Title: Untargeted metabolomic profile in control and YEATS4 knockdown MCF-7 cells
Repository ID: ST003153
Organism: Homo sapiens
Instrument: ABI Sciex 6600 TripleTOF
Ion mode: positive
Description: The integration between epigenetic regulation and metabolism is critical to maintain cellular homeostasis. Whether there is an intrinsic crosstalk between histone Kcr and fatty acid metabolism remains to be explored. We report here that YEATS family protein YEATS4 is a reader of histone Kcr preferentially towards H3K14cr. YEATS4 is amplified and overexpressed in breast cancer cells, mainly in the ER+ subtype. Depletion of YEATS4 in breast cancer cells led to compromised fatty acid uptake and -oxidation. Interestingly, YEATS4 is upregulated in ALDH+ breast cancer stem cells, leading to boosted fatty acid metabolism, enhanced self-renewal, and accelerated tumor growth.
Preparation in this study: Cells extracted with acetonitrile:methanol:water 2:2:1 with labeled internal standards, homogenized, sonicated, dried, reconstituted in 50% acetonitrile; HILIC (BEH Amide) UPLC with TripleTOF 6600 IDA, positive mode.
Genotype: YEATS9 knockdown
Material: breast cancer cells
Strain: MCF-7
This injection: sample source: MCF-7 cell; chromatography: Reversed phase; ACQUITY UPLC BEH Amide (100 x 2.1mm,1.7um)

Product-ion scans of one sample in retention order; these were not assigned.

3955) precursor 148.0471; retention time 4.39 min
44.050 : 2
44.981 : 6
45.990 : 2
46.996 : 29
47.951 : 2
51.050 : 2
56.048 : 2
57.998 : 3
58.913 : 2
59.075 : 2
60.082 : 9
63.074 : 3
63.889 : 2
64.049 : 2
66.081 : 2
68.064 : 2
70.066 : 3
71.887 : 2
72.051 : 2
74.010 : 100
84.055 : 3
85.089 : 3
88.025 : 11
98.915 : 3
102.005 : 14
119.078 : 6
120.023 : 3
133.011 : 3

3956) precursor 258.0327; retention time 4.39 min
70.067 : 3
71.955 : 3
74.006 : 4
98.978 : 100
99.979 : 4
104.108 : 3
112.929 : 3
154.937 : 3
157.028 : 3

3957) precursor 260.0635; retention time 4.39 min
98.978 : 100
130.053 : 3

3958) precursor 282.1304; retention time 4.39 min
49.967 : 3
53.932 : 3
58.072 : 3
61.011 : 3
67.985 : 5
73.013 : 3
74.038 : 3
82.970 : 3
84.055 : 3
86.098 : 3
98.978 : 100
99.972 : 5
101.006 : 3
103.023 : 3
112.079 : 5
119.958 : 3
120.088 : 3
127.025 : 3
130.055 : 3
132.107 : 3
133.052 : 3
134.111 : 3
136.061 : 3
138.025 : 3
150.083 : 99
188.015 : 5
204.043 : 5
240.998 : 22

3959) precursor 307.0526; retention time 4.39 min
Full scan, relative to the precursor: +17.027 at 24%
44.006 : 8
55.057 : 8
67.982 : 8
81.067 : 8
82.002 : 8
98.978 : 24
102.949 : 8
113.041 : 8
122.072 : 8
132.079 : 8
133.938 : 8
140.967 : 8
144.048 : 8
145.000 : 8
147.017 : 8
150.081 : 56
153.026 : 8
164.090 : 8
173.013 : 8
174.053 : 8
183.073 : 8
188.015 : 16
189.019 : 16
189.970 : 8
191.055 : 8
192.199 : 8
199.023 : 8
225.018 : 100

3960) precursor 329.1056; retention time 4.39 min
81.996 : 33
98.986 : 100
104.057 : 17
114.957 : 50
140.040 : 17
143.999 : 33
147.968 : 17
150.064 : 17
152.035 : 17
168.968 : 17
170.059 : 66
183.008 : 17
188.013 : 33
189.005 : 17
190.029 : 17
196.931 : 17
197.946 : 17
199.037 : 17
204.885 : 17
206.015 : 17
214.041 : 17
214.963 : 66
215.966 : 50
216.094 : 17
223.978 : 17
226.014 : 33
230.078 : 50
271.992 : 33

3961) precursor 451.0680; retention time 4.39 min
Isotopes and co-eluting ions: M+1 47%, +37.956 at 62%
98.989 : 24
115.103 : 12
125.166 : 12
130.975 : 12
133.906 : 12
138.973 : 12
145.137 : 12
157.826 : 12
180.974 : 12
186.951 : 12
189.003 : 12
189.166 : 12
197.004 : 12
226.016 : 12
228.937 : 12
243.969 : 12
245.090 : 12
252.065 : 24
261.985 : 24
270.005 : 24
271.108 : 12
287.962 : 12
303.993 : 24
320.114 : 24
331.028 : 36
361.035 : 24
433.112 : 24
451.068 : 100

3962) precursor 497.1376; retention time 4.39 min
47.072 : 8
138.902 : 8
188.009 : 8
255.037 : 8
256.973 : 100
257.979 : 8
262.001 : 8
265.219 : 8
271.724 : 8
275.002 : 8
287.045 : 8
287.962 : 8
289.027 : 8
303.996 : 16
309.158 : 8
338.986 : 24
339.325 : 8
348.025 : 8
349.053 : 8
361.861 : 8
366.073 : 8
393.021 : 24
414.967 : 16
419.066 : 24
435.059 : 16
437.046 : 16
451.065 : 16
497.139 : 66

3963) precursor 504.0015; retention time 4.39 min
93.890 : 13
138.854 : 13
164.930 : 13
172.048 : 13
177.152 : 13
178.093 : 13
195.038 : 13
219.768 : 13
226.995 : 13
235.119 : 13
255.125 : 13
256.973 : 13
260.160 : 13
269.922 : 13
285.288 : 13
292.202 : 13
293.849 : 13
301.011 : 13
304.928 : 13
315.729 : 13
325.825 : 13
328.231 : 13
332.077 : 13
337.041 : 13
346.011 : 100
347.071 : 26
364.021 : 26
497.142 : 39

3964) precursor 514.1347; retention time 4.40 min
57.033 : 20
126.923 : 20
130.020 : 20
132.111 : 20
136.084 : 20
148.192 : 20
160.832 : 20
166.936 : 20
168.000 : 20
189.081 : 20
194.031 : 20
218.015 : 20
238.964 : 20
245.143 : 20
255.913 : 20
257.250 : 20
257.943 : 20
269.237 : 40
311.091 : 20
323.035 : 20
328.048 : 40
414.967 : 40
453.848 : 40
454.081 : 60
454.225 : 100
473.068 : 40
504.195 : 40
514.127 : 100

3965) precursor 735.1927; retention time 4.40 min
105.997 : 11
209.149 : 6
210.061 : 6
278.150 : 6
291.246 : 6
301.292 : 6
313.667 : 6
330.264 : 6
337.317 : 6
353.053 : 6
357.904 : 6
358.982 : 6
360.085 : 6
378.907 : 6
389.388 : 6
395.667 : 6
436.708 : 6
439.732 : 6
445.678 : 6
450.319 : 6
451.130 : 6
513.035 : 11
514.143 : 11
543.737 : 11
577.079 : 11
673.050 : 11
675.031 : 11
735.185 : 100

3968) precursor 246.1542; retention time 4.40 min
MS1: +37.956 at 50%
44.048 : 4
53.002 : 4
54.985 : 4
56.965 : 8
69.073 : 4
71.954 : 4
82.001 : 4
85.030 : 6
86.098 : 8
87.055 : 13
98.022 : 4
98.978 : 100
103.007 : 4
105.955 : 4
110.028 : 8
113.109 : 9
124.039 : 4
141.105 : 9
142.038 : 4
166.090 : 9
191.033 : 6

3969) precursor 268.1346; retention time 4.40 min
42.052 : 4
59.048 : 4
61.015 : 4
69.035 : 4
81.998 : 4
85.034 : 4
86.099 : 4
89.053 : 4
97.033 : 4
100.043 : 4
110.028 : 4
111.997 : 4
114.952 : 4
119.040 : 8
123.981 : 4
131.995 : 4
136.064 : 100
137.056 : 4
140.990 : 4
164.848 : 4
165.217 : 4
166.096 : 4
173.864 : 4
180.041 : 4
181.903 : 4
185.008 : 8
196.978 : 8
223.984 : 8

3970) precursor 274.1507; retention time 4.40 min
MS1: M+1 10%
44.052 : 69
56.966 : 28
61.013 : 14
62.922 : 14
69.073 : 14
83.007 : 42
86.061 : 55
98.978 : 86
100.024 : 14
101.951 : 28
106.943 : 28
111.003 : 42
113.011 : 14
114.059 : 28
115.891 : 14
116.006 : 14
119.963 : 14
124.052 : 42
126.994 : 14
128.971 : 14
148.009 : 28
153.083 : 42
165.009 : 28
168.096 : 75
179.056 : 28
188.013 : 69
192.019 : 28
214.102 : 100

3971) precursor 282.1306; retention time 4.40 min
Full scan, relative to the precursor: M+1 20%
75.029 : 3
98.978 : 43
150.083 : 100
152.073 : 3
154.051 : 3
196.030 : 3
241.002 : 13

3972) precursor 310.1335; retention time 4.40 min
42.902 : 20
57.071 : 40
74.030 : 20
83.979 : 20
86.099 : 60
98.978 : 60
104.946 : 20
111.028 : 20
118.951 : 20
124.050 : 20
128.988 : 20
132.114 : 20
134.067 : 20
136.084 : 20
150.090 : 60
152.036 : 20
158.972 : 20
166.058 : 20
167.985 : 20
170.055 : 100
179.033 : 40
180.082 : 40
182.039 : 20
190.009 : 40
228.047 : 40
241.000 : 60
254.142 : 40
286.041 : 40

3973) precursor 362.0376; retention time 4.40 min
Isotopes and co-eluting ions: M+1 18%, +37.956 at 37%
86.102 : 11
98.978 : 32
112.053 : 11
138.042 : 11
147.083 : 11
154.085 : 11
154.942 : 11
159.063 : 11
170.062 : 21
171.064 : 11
172.950 : 53
179.052 : 11
181.920 : 11
188.009 : 11
190.011 : 43
197.987 : 11
212.983 : 11
213.084 : 11
213.942 : 11
214.963 : 100
230.082 : 21
246.147 : 21
260.967 : 53
269.968 : 21
270.980 : 32
302.163 : 43
321.153 : 21
362.037 : 53

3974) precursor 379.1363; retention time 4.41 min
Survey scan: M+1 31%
56.966 : 6
82.001 : 6
87.930 : 3
89.050 : 3
96.000 : 3
98.978 : 6
102.956 : 6
119.907 : 3
139.990 : 3
142.006 : 3
160.066 : 3
168.078 : 3
170.053 : 6
172.954 : 6
176.047 : 3
188.011 : 100
189.015 : 3
190.003 : 8
196.935 : 3
204.040 : 3
206.026 : 8
208.150 : 3
214.111 : 3
214.959 : 11
248.034 : 8
319.114 : 24
321.110 : 6
338.089 : 6

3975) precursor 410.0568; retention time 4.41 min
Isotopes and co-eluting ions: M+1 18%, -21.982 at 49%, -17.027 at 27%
55.920 : 3
57.031 : 3
132.106 : 8
149.022 : 3
154.039 : 3
170.053 : 3
172.950 : 3
180.987 : 3
188.015 : 13
195.962 : 3
196.944 : 5
198.969 : 3
204.046 : 5
214.961 : 18
215.877 : 3
222.992 : 3
230.074 : 3
236.950 : 3
237.998 : 8
241.010 : 3
252.058 : 14
261.990 : 5
286.041 : 5
319.116 : 8
328.055 : 100
346.063 : 10
369.104 : 8
410.052 : 10

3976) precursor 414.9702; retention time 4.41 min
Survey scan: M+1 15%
98.982 : 7
169.142 : 3
180.987 : 3
187.232 : 3
189.994 : 3
192.121 : 3
194.042 : 3
197.142 : 3
197.847 : 3
198.979 : 7
204.034 : 3
209.135 : 3
210.083 : 3
214.963 : 7
223.284 : 3
231.290 : 3
243.068 : 3
245.031 : 7
251.127 : 3
256.975 : 100
270.062 : 7
274.990 : 7
284.112 : 7
289.058 : 7
312.054 : 7
314.080 : 10
328.060 : 17
357.115 : 7

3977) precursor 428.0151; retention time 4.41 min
57.977 : 11
70.932 : 11
104.054 : 11
123.884 : 11
147.829 : 11
167.204 : 11
182.034 : 11
194.019 : 11
210.030 : 11
214.965 : 21
236.985 : 11
237.836 : 11
256.968 : 43
270.012 : 61
270.929 : 11
281.003 : 11
286.060 : 21
297.009 : 11
312.071 : 11
314.055 : 11
328.058 : 21
329.046 : 21
330.953 : 11
337.252 : 11
343.058 : 11
346.011 : 100
372.693 : 21
428.011 : 21

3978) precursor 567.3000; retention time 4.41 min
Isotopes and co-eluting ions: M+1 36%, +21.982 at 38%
69.919 : 20
121.899 : 20
132.105 : 20
136.089 : 20
147.822 : 20
183.152 : 40
184.080 : 20
219.135 : 40
228.144 : 40
247.116 : 40
271.186 : 40
275.046 : 20
275.170 : 20
278.113 : 20
289.094 : 20
299.188 : 20
303.183 : 20
315.187 : 20
321.168 : 40
326.946 : 20
329.054 : 20
333.187 : 40
346.008 : 40
434.267 : 60
434.956 : 40
462.251 : 40
507.130 : 60
567.296 : 100

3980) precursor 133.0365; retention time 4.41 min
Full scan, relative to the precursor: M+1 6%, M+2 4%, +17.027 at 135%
40.029 : 10
41.042 : 71
42.042 : 37
43.054 : 32
44.052 : 100
44.981 : 60
45.989 : 5
49.012 : 10
53.041 : 15
56.058 : 5
57.059 : 24
58.063 : 19
59.000 : 15
60.899 : 4
61.013 : 84
68.012 : 5
69.072 : 24
70.076 : 98
70.998 : 33
72.005 : 58
73.049 : 5
74.994 : 10
77.007 : 5
85.030 : 5
86.098 : 19
87.103 : 98
92.909 : 4
105.003 : 10

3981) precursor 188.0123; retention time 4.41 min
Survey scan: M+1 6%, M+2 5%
44.978 : 12
54.985 : 6
56.966 : 25
58.068 : 6
61.016 : 6
69.069 : 6
70.073 : 12
70.999 : 6
72.083 : 31
82.000 : 25
84.959 : 6
86.962 : 6
87.099 : 19
91.059 : 12
93.996 : 6
97.908 : 6
98.961 : 19
100.080 : 19
102.933 : 6
103.928 : 19
108.140 : 6
115.055 : 19
116.064 : 6
118.069 : 100
143.077 : 31
146.064 : 31
146.920 : 12
170.068 : 12

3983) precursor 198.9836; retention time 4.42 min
54.985 : 13
56.965 : 9
57.936 : 13
62.018 : 4
64.967 : 4
70.067 : 9
72.080 : 4
79.034 : 4
83.002 : 9
84.086 : 4
85.943 : 13
86.099 : 45
93.072 : 4
98.978 : 100
99.980 : 22
101.008 : 9
111.007 : 4
112.070 : 9
113.985 : 4
116.037 : 4
116.947 : 4
123.036 : 4
126.974 : 22
130.954 : 9
134.963 : 4
138.963 : 9
141.038 : 4
144.966 : 9

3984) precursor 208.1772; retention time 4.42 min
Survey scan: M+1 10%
42.020 : 6
56.971 : 7
59.049 : 7
84.998 : 14
98.978 : 7
106.065 : 7
106.967 : 7
113.006 : 14
123.067 : 27
126.029 : 14
126.977 : 7
130.927 : 6
131.959 : 6
134.026 : 6
134.963 : 6
135.961 : 7
137.086 : 6
138.015 : 6
139.891 : 6
140.009 : 6
144.955 : 6
148.050 : 6
178.130 : 14
190.061 : 7
192.142 : 14
193.152 : 34
194.187 : 7
208.178 : 100

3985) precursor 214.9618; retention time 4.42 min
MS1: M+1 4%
45.001 : 4
56.966 : 8
67.053 : 4
70.073 : 8
71.953 : 4
74.101 : 4
82.996 : 4
84.001 : 4
86.098 : 4
98.978 : 100
101.008 : 4
104.055 : 4
112.004 : 4
112.925 : 16
114.922 : 4
116.074 : 8
142.957 : 4
144.187 : 3
145.172 : 3
147.082 : 3
148.108 : 3
148.973 : 3
150.023 : 3
154.935 : 52
169.092 : 8
172.957 : 8
182.096 : 4
208.174 : 8

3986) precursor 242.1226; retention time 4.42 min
70.069 : 3
71.952 : 3
82.999 : 8
98.978 : 100
99.980 : 20
101.013 : 3
124.092 : 9
141.050 : 3
154.934 : 4

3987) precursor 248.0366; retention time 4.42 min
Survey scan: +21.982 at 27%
56.966 : 40
70.979 : 6
71.954 : 6
81.998 : 100
83.004 : 6
86.961 : 13
93.999 : 20
98.976 : 52
99.981 : 6
100.941 : 6
102.956 : 13
103.928 : 10
109.992 : 6
111.006 : 6
112.009 : 10
115.985 : 16
118.951 : 16
119.924 : 6
120.078 : 6
128.005 : 10
136.064 : 6
139.990 : 6
142.004 : 34
144.013 : 6
145.967 : 6
146.920 : 13
169.998 : 6
188.015 : 16

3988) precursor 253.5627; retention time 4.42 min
56.965 : 67
61.011 : 100
72.945 : 33
79.980 : 33
82.001 : 67
97.992 : 67
98.967 : 67
102.956 : 33
103.923 : 33
104.059 : 33
110.982 : 33
120.083 : 33
125.984 : 33
140.042 : 33
142.013 : 33
142.924 : 33
144.009 : 33
148.115 : 33
148.920 : 33
152.915 : 33
162.076 : 33
177.137 : 29
179.112 : 29
180.107 : 29
181.149 : 29
183.794 : 29
188.017 : 67
210.113 : 33

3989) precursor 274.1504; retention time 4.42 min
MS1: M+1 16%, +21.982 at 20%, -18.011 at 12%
44.049 : 95
56.971 : 11
61.017 : 11
67.980 : 23
81.048 : 23
81.998 : 23
83.000 : 45
85.064 : 11
86.100 : 81
90.057 : 23
97.060 : 11
98.979 : 45
100.029 : 11
101.953 : 23
111.007 : 23
113.076 : 11
114.059 : 23
124.052 : 84
126.994 : 11
130.024 : 11
142.065 : 100
153.085 : 23
155.026 : 23
168.090 : 45
173.076 : 23
188.007 : 23
196.089 : 23
214.096 : 45

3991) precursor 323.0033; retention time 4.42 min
54.989 : 5
71.951 : 3
86.095 : 3
98.976 : 71
104.995 : 5
113.144 : 3
154.062 : 3
170.055 : 3
177.003 : 5
178.015 : 3
185.004 : 3
192.008 : 5
196.919 : 3
203.062 : 2
205.045 : 3
206.041 : 2
207.805 : 2
210.024 : 2
214.969 : 5
221.011 : 3
222.028 : 3
234.120 : 3
240.995 : 100
242.059 : 3
256.977 : 8
258.740 : 3
259.016 : 8
262.978 : 3

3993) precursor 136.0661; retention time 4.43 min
40.994 : 3
45.060 : 4
49.900 : 3
55.034 : 4
56.978 : 3
59.928 : 3
62.087 : 3
64.021 : 3
64.887 : 3
65.043 : 4
67.030 : 8
68.982 : 4
71.099 : 3
76.095 : 3
77.018 : 3
77.933 : 3
78.035 : 3
79.035 : 3
80.094 : 3
81.040 : 3
82.039 : 4
91.059 : 8
92.029 : 16
94.046 : 8
109.014 : 8
119.040 : 100
121.848 : 4
136.069 : 22

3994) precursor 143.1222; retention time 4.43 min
40.930 : 43
42.957 : 50
44.050 : 43
46.964 : 43
49.039 : 43
54.039 : 43
55.053 : 43
56.050 : 43
56.964 : 50
58.964 : 43
60.087 : 43
60.956 : 100
63.044 : 50
70.068 : 43
71.951 : 43
76.110 : 43
77.037 : 43
78.056 : 43
79.995 : 43
81.044 : 43
83.004 : 50
84.077 : 50
84.998 : 50
98.086 : 50
101.951 : 50
111.000 : 50
112.003 : 50
119.040 : 100

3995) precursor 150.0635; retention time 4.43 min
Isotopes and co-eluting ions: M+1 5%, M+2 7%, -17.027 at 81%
44.980 : 3
56.051 : 60
61.012 : 100
74.026 : 7
84.047 : 2
87.027 : 5
102.058 : 2

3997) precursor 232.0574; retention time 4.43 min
43.057 : 3
43.920 : 3
48.073 : 3
56.051 : 3
56.969 : 5
58.068 : 3
59.051 : 3
60.082 : 5
61.012 : 10
66.999 : 3
67.997 : 3
72.084 : 3
83.000 : 10
85.030 : 100
85.973 : 3
86.099 : 8
87.033 : 3
89.045 : 3
96.061 : 3
98.981 : 5
100.980 : 8
104.055 : 3
111.006 : 8
112.033 : 5
113.008 : 5
126.046 : 10
139.026 : 13
156.024 : 5

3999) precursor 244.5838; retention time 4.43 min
54.988 : 3
55.980 : 3
56.965 : 8
58.979 : 3
67.982 : 13
71.950 : 5
72.961 : 3
80.050 : 3
81.996 : 3
84.046 : 5
98.976 : 100
101.014 : 5
102.012 : 5
102.970 : 20
108.046 : 5
112.925 : 3
114.050 : 3
116.989 : 3
132.998 : 5
142.033 : 10
143.957 : 5
154.935 : 5
157.999 : 5
159.017 : 5
167.974 : 5
176.045 : 5
190.025 : 5
204.036 : 5

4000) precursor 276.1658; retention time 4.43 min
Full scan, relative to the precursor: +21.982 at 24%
41.031 : 9
44.054 : 9
56.964 : 9
60.048 : 27
72.046 : 18
84.998 : 18
86.098 : 100
87.058 : 18
98.979 : 18
100.083 : 9
111.040 : 9
112.013 : 9
114.042 : 9
119.964 : 9
123.139 : 9
128.109 : 18
142.036 : 9
142.155 : 9
150.028 : 9
156.003 : 9
157.992 : 9
161.978 : 9
170.055 : 27
172.088 : 9
173.135 : 75
174.135 : 9
176.043 : 9
190.026 : 18

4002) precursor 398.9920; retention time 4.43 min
57.074 : 5
70.062 : 5
72.087 : 5
98.979 : 5
102.061 : 5
130.071 : 5
169.080 : 5
170.115 : 5
172.948 : 5
180.970 : 5
184.962 : 5
185.099 : 5
188.005 : 5
213.141 : 5
214.961 : 10
220.892 : 5
222.093 : 5
227.080 : 10
228.055 : 10
250.101 : 10
254.079 : 10
256.973 : 100
268.025 : 10
274.983 : 10
286.038 : 67
339.058 : 10
341.153 : 15
358.109 : 10

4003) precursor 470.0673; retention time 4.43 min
86.086 : 10
179.124 : 10
207.091 : 10
214.957 : 20
221.124 : 10
242.998 : 10
252.070 : 10
254.965 : 10
256.980 : 20
288.019 : 10
296.953 : 10
312.083 : 20
314.972 : 10
321.095 : 20
327.033 : 10
328.048 : 100
334.789 : 10
339.090 : 10
345.175 : 10
346.053 : 10
349.993 : 10
361.369 : 10
368.041 : 10
368.977 : 10
370.742 : 10
384.062 : 10
399.135 : 30
410.055 : 30

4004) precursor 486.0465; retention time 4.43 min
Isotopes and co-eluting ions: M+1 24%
128.097 : 6
132.108 : 6
167.095 : 6
176.147 : 6
182.089 : 13
185.092 : 6
193.236 : 6
214.959 : 13
229.175 : 6
256.982 : 13
270.072 : 6
311.014 : 6
312.923 : 6
327.028 : 6
328.050 : 100
337.061 : 6
346.063 : 13
349.959 : 6
355.046 : 13
372.959 : 6
379.093 : 6
410.026 : 6
417.886 : 6
422.984 : 6
424.098 : 6
426.045 : 6
470.198 : 19
486.048 : 32

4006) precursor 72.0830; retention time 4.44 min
41.023 : 33
42.038 : 67
47.048 : 29
52.041 : 29
52.952 : 29
54.032 : 29
54.336 : 29
55.056 : 29
55.538 : 67
55.964 : 33
57.237 : 29
57.519 : 29
57.677 : 29
58.412 : 29
59.943 : 29
61.613 : 29
62.015 : 29
62.134 : 29
62.288 : 29
62.518 : 29
62.640 : 29
63.438 : 29
64.153 : 29
65.190 : 33
65.423 : 29
65.902 : 29
66.204 : 29
72.082 : 100

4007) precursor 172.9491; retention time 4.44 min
41.040 : 9
43.059 : 18
44.039 : 9
69.069 : 18
70.067 : 9
72.049 : 9
73.105 : 8
75.961 : 8
79.054 : 9
81.054 : 9
86.098 : 100
98.962 : 9
109.988 : 9
112.094 : 8
112.924 : 51
121.060 : 9
123.890 : 8
124.100 : 8
125.999 : 8
127.910 : 8
128.051 : 8
129.058 : 8
130.047 : 9
131.926 : 8
132.113 : 8
133.061 : 8
154.937 : 27
165.864 : 9

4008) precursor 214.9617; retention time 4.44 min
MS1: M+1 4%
47.060 : 5
54.990 : 11
56.049 : 5
56.968 : 11
60.960 : 11
69.069 : 5
70.066 : 5
71.952 : 11
72.940 : 5
77.095 : 5
83.004 : 5
86.100 : 16
87.107 : 5
96.940 : 5
98.978 : 100
101.027 : 5
103.877 : 5
112.003 : 11
112.922 : 47
116.077 : 5
116.928 : 11
126.104 : 5
130.938 : 5
141.073 : 5
141.999 : 5
142.962 : 11
154.935 : 84
172.944 : 21

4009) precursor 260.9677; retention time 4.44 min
72.086 : 4
73.896 : 4
83.975 : 4
85.033 : 4
86.026 : 4
98.976 : 100
99.986 : 18
101.007 : 7
102.971 : 11
111.009 : 4
111.993 : 4
116.077 : 4
116.979 : 4
134.929 : 4
141.045 : 7
146.034 : 7
151.016 : 4
154.942 : 11
158.926 : 7
172.944 : 3
175.978 : 3
185.009 : 4
200.943 : 4
218.952 : 4
223.074 : 4
226.756 : 4
246.068 : 4
260.971 : 4

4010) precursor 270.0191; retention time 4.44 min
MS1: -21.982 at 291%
56.964 : 48
81.998 : 100
83.979 : 16
86.103 : 16
97.917 : 16
98.976 : 33
100.938 : 16
102.956 : 96
103.933 : 16
104.115 : 16
109.995 : 24
112.009 : 33
115.988 : 16
118.955 : 24
119.926 : 16
124.047 : 16
126.999 : 16
137.053 : 16
138.955 : 16
142.003 : 41
142.979 : 24
144.020 : 16
146.925 : 16
156.973 : 16
170.053 : 24
188.011 : 88
206.018 : 24
252.054 : 16

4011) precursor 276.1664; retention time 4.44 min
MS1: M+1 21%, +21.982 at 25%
44.049 : 5
56.966 : 5
60.047 : 29
82.002 : 10
83.984 : 5
85.030 : 10
86.099 : 100
87.051 : 10
91.055 : 5
98.978 : 36
102.956 : 5
108.016 : 5
112.007 : 5
112.924 : 5
118.010 : 10
128.110 : 10
133.971 : 10
137.051 : 5
142.984 : 5
154.078 : 5
154.935 : 5
155.074 : 5
158.059 : 5
161.035 : 5
170.055 : 10
173.135 : 52
178.096 : 5
188.009 : 10

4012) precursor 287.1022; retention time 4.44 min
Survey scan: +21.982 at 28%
56.964 : 40
67.982 : 40
70.069 : 20
71.070 : 20
82.000 : 40
82.980 : 20
86.098 : 40
98.975 : 40
102.971 : 40
108.013 : 40
109.997 : 20
112.007 : 80
118.008 : 20
119.914 : 20
124.008 : 20
126.081 : 20
128.112 : 40
134.006 : 20
136.062 : 20
141.983 : 40
154.062 : 20
154.932 : 40
156.003 : 100
172.946 : 40
174.009 : 40
181.070 : 40
188.011 : 60
214.959 : 40

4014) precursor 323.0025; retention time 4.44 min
98.979 : 73
180.981 : 4
188.011 : 4
222.258 : 4
240.997 : 100
256.966 : 6
259.018 : 4

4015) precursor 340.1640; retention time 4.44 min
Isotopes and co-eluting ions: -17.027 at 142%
55.926 : 6
60.046 : 18
84.046 : 12
98.976 : 59
99.983 : 24
101.076 : 6
102.059 : 24
120.083 : 100
129.073 : 12
132.093 : 6
137.053 : 6
144.038 : 6
147.080 : 24
157.065 : 12
159.112 : 6
162.972 : 6
166.092 : 30
172.943 : 12
214.959 : 18
215.965 : 12
217.113 : 18
238.009 : 12
240.995 : 54
253.126 : 12
256.977 : 54
257.983 : 77
259.014 : 18
275.982 : 12

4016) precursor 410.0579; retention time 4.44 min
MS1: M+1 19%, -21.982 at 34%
86.098 : 6
120.085 : 4
132.108 : 4
204.038 : 6
214.963 : 21
238.013 : 4
252.067 : 14
256.980 : 4
257.972 : 6
328.055 : 100
346.063 : 10
350.012 : 4
369.107 : 6
410.060 : 4
